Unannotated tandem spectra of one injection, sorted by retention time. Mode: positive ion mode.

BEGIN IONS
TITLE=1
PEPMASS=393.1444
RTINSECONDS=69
268.091 100
269.124 50
149.018 48
251.126 42
345.102 36
371.825 32
334.189 30
373.070 25
261.020 25
305.147 23
END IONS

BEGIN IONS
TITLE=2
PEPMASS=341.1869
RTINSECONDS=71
322.195 100
321.191 69
323.106 68
325.170 62
109.072 62
265.321 50
286.138 41
268.210 39
324.004 36
212.991 34
END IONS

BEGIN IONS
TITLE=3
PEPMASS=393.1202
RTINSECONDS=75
268.119 100
267.061 33
148.977 28
269.160 25
335.173 24
376.129 23
375.175 15
278.992 15
241.070 14
213.079 12
END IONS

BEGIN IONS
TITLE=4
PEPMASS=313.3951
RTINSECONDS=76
295.174 100
296.345 87
294.095 50
257.122 46
163.103 36
137.056 29
133.084 28
250.147 26
167.099 23
298.024 23
END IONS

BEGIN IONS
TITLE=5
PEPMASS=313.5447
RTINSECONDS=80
295.198 100
296.039 86
255.851 68
125.160 59
228.175 36
267.142 31
195.147 30
271.085 29
294.037 29
270.115 28
END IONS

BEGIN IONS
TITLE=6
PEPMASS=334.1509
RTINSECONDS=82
316.017 100
315.027 70
314.178 69
314.381 63
204.966 43
278.908 41
305.084 30
235.149 30
309.810 29
256.198 29
END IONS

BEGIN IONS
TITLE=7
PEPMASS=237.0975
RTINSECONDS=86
195.073 100
219.039 59
165.090 40
177.005 33
206.949 29
218.031 23
144.928 17
216.945 13
189.022 11
192.990 9
END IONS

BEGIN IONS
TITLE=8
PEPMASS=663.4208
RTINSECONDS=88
551.257 100
607.293 88
552.206 57
495.237 32
608.317 25
496.205 20
616.006 13
608.518 10
624.975 9
549.222 8
END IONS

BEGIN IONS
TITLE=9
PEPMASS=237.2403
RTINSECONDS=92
195.036 100
165.052 61
207.037 51
172.996 38
219.026 33
177.053 29
131.087 16
159.069 9
217.132 8
176.115 8
END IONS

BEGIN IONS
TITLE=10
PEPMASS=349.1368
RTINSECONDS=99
197.898 100
329.089 79
330.117 72
331.060 56
337.886 45
328.371 42
183.096 38
333.328 36
228.929 35
331.228 31
END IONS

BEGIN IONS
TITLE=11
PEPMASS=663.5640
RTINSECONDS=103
607.291 100
551.278 93
552.285 35
608.263 24
496.218 17
551.997 10
619.011 10
607.526 9
495.277 8
589.936 8
END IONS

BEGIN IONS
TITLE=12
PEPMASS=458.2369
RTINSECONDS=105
338.106 100
412.873 84
441.314 77
434.059 77
441.857 71
448.741 67
399.152 62
239.932 54
403.241 52
351.209 51
END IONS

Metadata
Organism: Fungi
Instrument: amaZon X
Preparation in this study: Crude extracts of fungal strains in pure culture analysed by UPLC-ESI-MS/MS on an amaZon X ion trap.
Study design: Crude extracts of many fungal strains isolated from plant root endosphere were profiled by UPLC-ESI-MS/MS for chemotaxonomy. Each run is a different strain in pure culture.
This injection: method: UPLC-ESI-MS/MS, amaZon X; material: crude extract of pure fungal culture; setting: root endosphere isolate
Data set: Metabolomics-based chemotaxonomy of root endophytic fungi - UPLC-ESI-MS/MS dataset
